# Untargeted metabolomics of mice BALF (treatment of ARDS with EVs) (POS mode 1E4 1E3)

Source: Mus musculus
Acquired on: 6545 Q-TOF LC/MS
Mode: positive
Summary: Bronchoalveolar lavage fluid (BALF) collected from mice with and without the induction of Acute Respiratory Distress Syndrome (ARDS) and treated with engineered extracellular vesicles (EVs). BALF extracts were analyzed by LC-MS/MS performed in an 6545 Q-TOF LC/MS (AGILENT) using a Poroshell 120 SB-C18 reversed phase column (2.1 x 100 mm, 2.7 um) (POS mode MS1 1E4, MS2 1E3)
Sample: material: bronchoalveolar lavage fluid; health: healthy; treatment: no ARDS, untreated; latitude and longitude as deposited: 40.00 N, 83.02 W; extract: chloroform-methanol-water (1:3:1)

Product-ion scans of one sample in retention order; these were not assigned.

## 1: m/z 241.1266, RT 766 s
81.0153   2125;
164.9492   3378;
187.9313   10000;
209.1146   5077;
212.9710   1944;
236.0567   978

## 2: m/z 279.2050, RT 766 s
62.0607   745;
84.9595   1801;
92.9799   1154;
188.9477   619;
218.9054   1389;
226.9021   1021;
232.9543   643;
232.9770   849;
238.8650   949;
246.9165   624;
246.9553   3035;
261.1516   697;
262.1908   580;
279.2054   10000

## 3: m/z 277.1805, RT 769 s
212.9870   596;
217.1354   601;
223.1692   907;
241.2121   470;
244.9188   1519;
244.9445   420;
245.0108   276;
245.0726   532;
245.1256   1394;
246.1207   612;
259.1674   507;
260.9288   402;
268.0328   540;
277.1765   10000

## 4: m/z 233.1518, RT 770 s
57.0682   2466;
84.9608   9175;
107.0820   2742;
136.9330   2690;
137.1248   2488;
138.9791   1874;
142.9807   3899;
162.1324   1791;
169.0518   8203;
187.0411   2030;
200.9323   3018;
205.9321   3677;
214.9399   1965;
233.1517   10000

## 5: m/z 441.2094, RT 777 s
265.1602   240;
301.8266   272;
337.0017   110;
376.8221   176;
376.8671   143;
396.0041   239;
408.8107   197;
408.9973   282;
409.0426   153;
409.1068   134;
409.3056   253;
422.0067   466;
425.8295   299;
441.2128   10000

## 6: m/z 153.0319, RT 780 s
62.9813   1398;
65.0380   355;
75.0005   605;
88.9513   2693;
88.9780   522;
90.9927   715;
108.9977   640;
120.9797   4631;
121.0007   860;
121.0456   529;
133.0259   357;
153.0304   10000

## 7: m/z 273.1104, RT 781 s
195.1362   129;
240.8940   168;
240.9350   128;
240.9577   60;
241.1678   288;
246.0267   69;
254.9390   108;
255.1140   175;
255.1583   60;
256.1624   2433;
273.1109   10000

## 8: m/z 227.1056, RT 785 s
84.9605   10000;
85.0041   374;
139.1142   3726;
167.0188   3149;
171.0806   3081;
174.9658   3811;
175.0161   143;
176.9523   1119;
183.1403   2390;
194.9358   3718;
227.1019   6821

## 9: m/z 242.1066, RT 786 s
57.0681   1752;
70.0722   1512;
84.9600   10000;
86.0973   979;
136.1179   1014;
157.9817   1058;
166.9430   919;
179.9914   831;
191.9401   1484;
197.1065   552;
207.1339   661;
223.9843   657;
225.0193   536;
242.1098   2242

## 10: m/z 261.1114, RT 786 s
84.9600   10000;
95.0881   4021;
96.0873   1871;
105.0704   1626;
106.0851   3613;
162.9520   1379;
187.0131   2600;
203.0832   1929;
205.0440   1907;
217.0536   2351;
217.0835   1770;
228.9574   2043;
243.8956   2012;
261.1099   2593

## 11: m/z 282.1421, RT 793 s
60.0783   435;
73.0266   256;
124.0077   623;
146.0272   592;
173.9333   225;
181.0734   520;
218.1176   477;
232.9039   515;
236.1318   178;
249.8585   729;
250.1783   6304;
264.1274   1005;
276.8289   464;
282.1387   10000

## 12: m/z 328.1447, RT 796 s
149.0955   762;
167.1084   627;
185.0866   443;
220.1012   345;
226.1897   393;
240.1913   282;
247.1653   423;
250.1645   972;
252.9849   363;
259.8032   586;
268.1583   1125;
282.1116   347;
282.1391   10000;
296.1722   1151

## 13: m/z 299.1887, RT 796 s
98.9176   598;
235.0815   668;
238.9817   401;
262.9726   355;
266.9230   1074;
266.9475   746;
266.9856   777;
267.0567   477;
267.1615   3733;
269.1109   1014;
281.0178   569;
281.0504   376;
283.1246   481;
299.1868   10000

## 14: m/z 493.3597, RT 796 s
57.0682   265;
80.0559   504;
100.1116   206;
250.1497   185;
250.1783   5513;
251.1795   408;
266.1725   10000;
284.1692   446;
297.0740   162;
336.3027   162;
381.7431   283;
400.2906   210;
415.1447   157;
447.1350   171

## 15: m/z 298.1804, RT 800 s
102.0226   2869;
121.0671   3867;
125.0931   1957;
180.9111   2512;
188.9316   4968;
225.0639   4128;
232.9082   2786;
233.9524   1606;
236.0681   3054;
248.1464   1930;
252.1655   2656;
253.1082   1890;
266.1589   9941;
298.1776   10000

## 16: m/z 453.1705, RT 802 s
104.0397   859;
105.0692   496;
131.0105   452;
139.0430   651;
165.0344   433;
183.0284   415;
213.1795   446;
235.1288   538;
311.0827   509;
315.1031   1237;
332.0650   655;
333.1176   803;
435.1596   10000;
453.1702   8442

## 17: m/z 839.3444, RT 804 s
235.1447   323;
267.1329   403;
393.2168   278;
409.1638   1837;
410.1680   512;
411.1655   334;
434.1621   499;
435.1609   3462;
452.1763   948;
453.1719   10000;
453.2593   212;
454.1724   714;
510.3180   332;
836.3421   469

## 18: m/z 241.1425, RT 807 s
86.9552   1556;
98.9796   1188;
146.9546   4680;
153.0476   5146;
163.1480   3201;
164.9504   3101;
165.1081   3101;
190.9386   637;
191.0450   4409;
195.1343   1195;
209.1038   645;
210.2514   609;
222.9648   898;
241.1415   10000

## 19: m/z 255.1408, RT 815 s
57.0689   8023;
123.1189   6991;
141.0922   3344;
190.9411   6398;
204.8889   3812;
222.9922   7784;
223.0650   8465;
225.1148   4124;
234.9466   2958;
236.9280   8762;
236.9461   10000;
237.0265   8907;
237.2222   2858;
239.8790   2764

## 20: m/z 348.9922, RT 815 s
79.0506   5516;
80.9479   6807;
97.0277   4141;
100.0813   3431;
117.0719   4524;
125.0593   4083;
139.0160   10000;
151.0923   3491;
183.0730   2984;
193.0871   7678;
251.1024   3022;
272.9842   8046;
291.1583   3116;
348.9912   6699

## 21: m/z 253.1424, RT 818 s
69.0682   5537;
98.9850   4292;
109.1009   10000;
174.9520   3457;
182.0742   6343;
188.9100   5239;
193.1971   4592;
200.9209   5522;
202.9591   4897;
207.1605   6602;
208.1054   4609;
216.9372   7036;
235.1446   3596;
253.1434   8154

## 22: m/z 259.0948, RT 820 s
57.0680   2041;
84.9600   10000;
101.0054   1332;
135.0765   1555;
149.0867   1290;
165.9195   1829;
167.0192   4460;
194.9452   1361;
195.1516   1603;
197.0325   2302;
201.1578   1528;
208.0308   1306;
210.9132   1464;
214.9489   1177

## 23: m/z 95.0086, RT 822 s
56.9660   1355;
67.0539   827;
76.9948   2625;
77.0321   105;
86.0195   1793;
88.9502   218;
92.9915   326;
95.0085   10000

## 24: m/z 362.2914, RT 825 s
57.0706   346;
86.1044   168;
102.0907   317;
114.0717   579;
256.2641   1004;
256.2928   261;
274.2730   487;
282.2614   4824;
283.2631   247;
300.2723   1081;
314.9469   184;
318.2835   491;
344.2756   847;
362.2908   10000

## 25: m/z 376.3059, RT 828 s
82.9450   1268;
90.9758   1319;
204.1228   2859;
214.0417   2450;
256.2646   10000;
267.1248   1474;
282.2630   8749;
300.2688   2086;
300.2878   1442;
314.2873   1459;
326.2871   3473;
334.9443   1443;
344.2997   5254;
358.3116   2930

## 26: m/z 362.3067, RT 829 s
57.0715   1131;
70.0657   1196;
131.0544   669;
146.0992   1090;
158.0772   707;
256.2631   9528;
257.2679   1352;
275.2755   756;
282.2609   5106;
300.2893   10000;
301.2960   1121;
318.2967   1781;
326.2874   2847;
344.3005   3809

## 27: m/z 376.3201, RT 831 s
55.0544   1860;
99.0630   819;
160.1172   996;
217.0628   1147;
256.2633   5498;
257.2636   880;
282.2606   5112;
299.1965   1709;
300.2672   2089;
325.8959   958;
326.2957   1367;
344.3018   1427;
358.3121   1880;
376.3242   10000

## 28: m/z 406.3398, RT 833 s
57.0713   1266;
80.9471   909;
146.1176   303;
147.1212   775;
185.0862   345;
245.0976   702;
256.2631   2011;
282.2609   731;
300.2908   10000;
327.2882   698;
339.1516   377;
344.3129   4393;
355.8885   407;
388.3138   507

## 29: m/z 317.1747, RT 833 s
84.9566   763;
88.0720   478;
161.0913   651;
161.1288   1409;
238.9240   735;
238.9433   454;
252.9321   1500;
255.8662   2383;
256.2630   3196;
266.8787   336;
281.2562   665;
299.1662   10000;
300.1676   1198;
317.1725   817

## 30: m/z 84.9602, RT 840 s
56.9663   2156;
56.9994   1055;
84.9601   10000

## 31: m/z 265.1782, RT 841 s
57.0706   922;
175.0067   272;
201.0472   495;
217.1048   111;
218.9976   410;
220.0257   280;
228.8672   86;
232.9184   557;
232.9913   92;
233.0304   1371;
233.1528   485;
236.9356   196;
265.1779   10000

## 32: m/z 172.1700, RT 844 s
56.9654   3271;
57.0688   3223;
60.0447   4932;
62.9462   2761;
67.0528   3284;
96.0867   1632;
116.1094   396;
117.0664   776;
136.9289   824;
138.0136   528;
172.1715   10000

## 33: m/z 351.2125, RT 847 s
90.9744   735;
106.9639   821;
124.9523   773;
137.0991   742;
147.0430   767;
149.0639   1871;
172.9416   762;
175.1465   1211;
211.1428   804;
225.8931   750;
273.0448   673;
289.2158   912;
319.1882   1140;
351.2139   10000

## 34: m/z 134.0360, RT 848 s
68.9804   280;
69.9821   1089;
72.0495   435;
88.9548   273;
89.9691   285;
101.0076   1170;
102.0100   10000;
102.0481   125;
104.0112   240;
105.9321   111;
107.0272   202;
116.0576   212;
125.0420   124;
134.0370   2656

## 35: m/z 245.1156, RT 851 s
67.0572   1921;
84.9615   2468;
93.0708   5498;
112.9910   2054;
166.1721   1816;
167.0013   1866;
180.8997   1860;
183.0143   7285;
195.0719   3552;
198.9074   3335;
209.1744   1560;
213.0298   3054;
227.0371   2394;
245.1152   10000

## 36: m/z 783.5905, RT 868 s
119.0859   7026;
129.0526   575;
135.0824   945;
146.9817   665;
184.0742   1981;
185.0787   561;
214.2547   528;
271.1168   559;
369.3850   10000;
600.5016   873;
626.1707   571;
724.4950   1096;
750.5516   584;
765.5278   626

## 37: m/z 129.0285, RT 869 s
56.9421   987;
57.0314   1094;
57.0700   108;
69.0703   635;
73.0644   1148;
76.9967   1283;
79.0114   900;
82.9616   693;
83.0073   619;
85.0230   247;
97.0043   10000;
97.0495   166;
111.0785   1067;
115.0153   389

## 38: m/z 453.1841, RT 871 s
90.9786   439;
111.0041   493;
137.0942   459;
213.1957   364;
253.0216   377;
295.0993   1661;
351.1602   856;
380.0088   387;
397.1739   620;
407.2262   2849;
408.1661   383;
421.0387   367;
435.0907   374;
453.1889   10000

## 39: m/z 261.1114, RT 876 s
70.0733   5269;
84.9593   1385;
109.0318   1438;
136.0766   3809;
149.0582   2842;
149.0934   2124;
150.9462   2627;
169.1604   3027;
196.9288   2140;
197.0667   1659;
197.0851   2913;
210.9287   3499;
210.9619   1514;
261.1126   10000

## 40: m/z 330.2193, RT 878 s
57.0707   2343;
83.0844   1208;
125.0932   1385;
154.9634   1458;
183.0918   3828;
210.0778   2549;
211.0873   10000;
214.9182   1039;
215.9228   1375;
221.9664   1604;
253.1339   6377;
284.1606   1254;
285.1636   5029;
297.8853   1364

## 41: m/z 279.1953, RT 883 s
57.0710   1879;
84.9599   1545;
142.9438   1372;
149.0224   867;
167.0313   1786;
177.1241   1082;
181.0404   958;
188.9334   1301;
195.0764   1311;
214.9173   1268;
228.9011   931;
233.0650   1019;
245.0805   703;
279.1925   10000

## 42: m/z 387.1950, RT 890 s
71.0483   1165;
83.0501   1238;
101.0579   598;
135.0796   4480;
136.0851   1835;
175.0159   3494;
191.1434   9160;
192.1468   6685;
231.0748   1099;
275.0718   1185;
295.1950   4773;
296.1980   1149;
331.1316   10000;
387.1911   737

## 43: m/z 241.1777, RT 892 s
134.8838   56;
183.1382   503;
208.9498   991;
208.9782   360;
209.0628   276;
209.9500   636;
223.0006   497;
223.0348   51;
223.0966   703;
235.0728   642;
235.1082   71;
241.1781   10000

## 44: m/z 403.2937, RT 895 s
57.0686   556;
86.0964   572;
237.0791   346;
241.1629   240;
259.1447   264;
295.1947   5142;
296.1974   1002;
297.1999   322;
321.2104   236;
327.2158   381;
331.1462   257;
339.2430   245;
352.8788   278;
403.2952   10000

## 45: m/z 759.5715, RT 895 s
55.9574   53;
120.8526   124;
184.0743   340;
391.2618   181;
391.3640   270;
424.7729   62;
591.3596   83;
676.7590   65;
714.1104   153;
759.5714   10000

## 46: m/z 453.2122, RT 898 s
150.9961   3610;
235.0281   6610;
267.0360   5834;
286.9262   3469;
374.8404   4166;
407.7659   7438;
417.1082   3221;
420.9015   10000;
421.2166   4287;
436.7625   4218;
437.7845   2820;
443.9210   3551;
445.0466   7240;
450.6898   2989

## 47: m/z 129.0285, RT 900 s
68.9807   158;
69.0699   1011;
84.9570   1140;
97.0044   2512;
97.0403   74;
97.9695   484;
100.9323   1121;
109.0232   283;
119.9526   116;
129.0302   10000

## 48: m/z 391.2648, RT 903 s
57.0696   1582;
71.0843   927;
81.0713   179;
82.9430   368;
149.0224   9165;
149.0868   142;
167.0329   383;
275.0807   111;
277.0423   168;
305.2283   222;
338.9119   367;
355.1617   198;
391.2621   10000

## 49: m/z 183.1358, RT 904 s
69.0704   6602;
71.0843   8652;
73.0581   7720;
77.0363   4780;
102.9672   3638;
106.9797   1512;
113.0263   8262;
132.9785   7007;
133.0228   954;
135.0010   2380;
136.9341   10000;
153.0040   5493;
167.1692   1094;
168.0936   4521

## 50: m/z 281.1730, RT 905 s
56.9633   10000;
70.0297   2920;
88.9785   2244;
97.9090   587;
107.0822   1135;
165.0925   756;
249.1764   1763;
281.1727   2264

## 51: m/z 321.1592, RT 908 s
80.0493   1285;
107.0677   1842;
109.0603   798;
135.0802   335;
158.9758   287;
160.9901   2072;
175.0115   394;
211.0960   682;
258.9933   906;
259.0085   474;
285.2166   1467;
288.2403   638;
293.2190   1342;
321.1602   10000

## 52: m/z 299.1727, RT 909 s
92.0498   851;
154.9220   129;
167.0747   316;
178.8855   265;
182.0854   257;
183.0916   4905;
194.0681   344;
210.0786   416;
211.0875   10000;
211.1379   188;
229.0948   416;
253.1349   1296;
267.1649   348;
271.1452   260

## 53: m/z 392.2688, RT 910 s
71.0870   401;
113.1330   303;
114.1339   472;
150.0286   140;
167.0318   104;
171.1575   59;
207.0429   98;
240.0988   179;
279.1602   238;
279.2682   149;
280.1627   68;
306.2402   166;
376.7504   132;
392.2670   10000

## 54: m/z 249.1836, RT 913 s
64.9761   3691;
69.0687   2211;
131.0011   2617;
142.9819   2546;
176.0161   3074;
177.1264   2563;
185.0319   2129;
188.9678   2063;
197.1064   3943;
203.1826   5039;
204.1400   1417;
206.0650   1674;
241.0645   1854;
249.1829   10000

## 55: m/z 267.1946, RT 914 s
56.0484   1918;
57.0690   2998;
63.9729   1106;
81.0656   6318;
96.9920   2247;
100.1133   1975;
151.0304   3831;
196.9423   2466;
221.1878   10000;
221.2303   662;
223.1673   1870

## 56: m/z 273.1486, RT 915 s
78.9830   3408;
82.9441   3210;
83.0827   3611;
86.9559   871;
87.0465   10000;
87.0782   673;
87.0958   749;
139.9350   5088;
164.8740   4502;
177.9622   3638;
227.0204   1066

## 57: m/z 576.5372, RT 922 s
57.0686   7303;
80.9487   5590;
86.1043   3342;
133.0838   10000;
146.9814   3586;
207.0994   3175;
352.1835   8387;
393.1039   3984;
393.1658   4017;
421.2631   3879;
474.7382   5948;
475.2227   3780;
481.0836   3727;
556.3046   9219

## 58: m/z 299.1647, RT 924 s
83.0831   1642;
95.0842   2030;
98.0675   5068;
154.0039   1288;
165.0927   2365;
171.0669   7178;
197.1297   1362;
207.1734   3225;
216.9349   1915;
234.9688   1170;
239.2143   3372;
249.1676   10000;
249.9017   2018;
299.1660   3816

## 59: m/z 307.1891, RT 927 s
109.0639   605;
111.0799   282;
151.0262   159;
160.9929   2051;
166.8702   632;
203.0594   1614;
210.9069   238;
228.2786   452;
242.8721   578;
247.1727   659;
257.0724   1002;
260.2022   591;
274.9917   622;
307.1894   10000

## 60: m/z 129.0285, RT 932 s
55.9346   1550;
56.9399   562;
60.9854   1060;
76.9963   464;
79.0121   2952;
82.0160   862;
84.9592   153;
85.0165   1010;
94.9860   210;
97.0036   10000;
100.9333   682
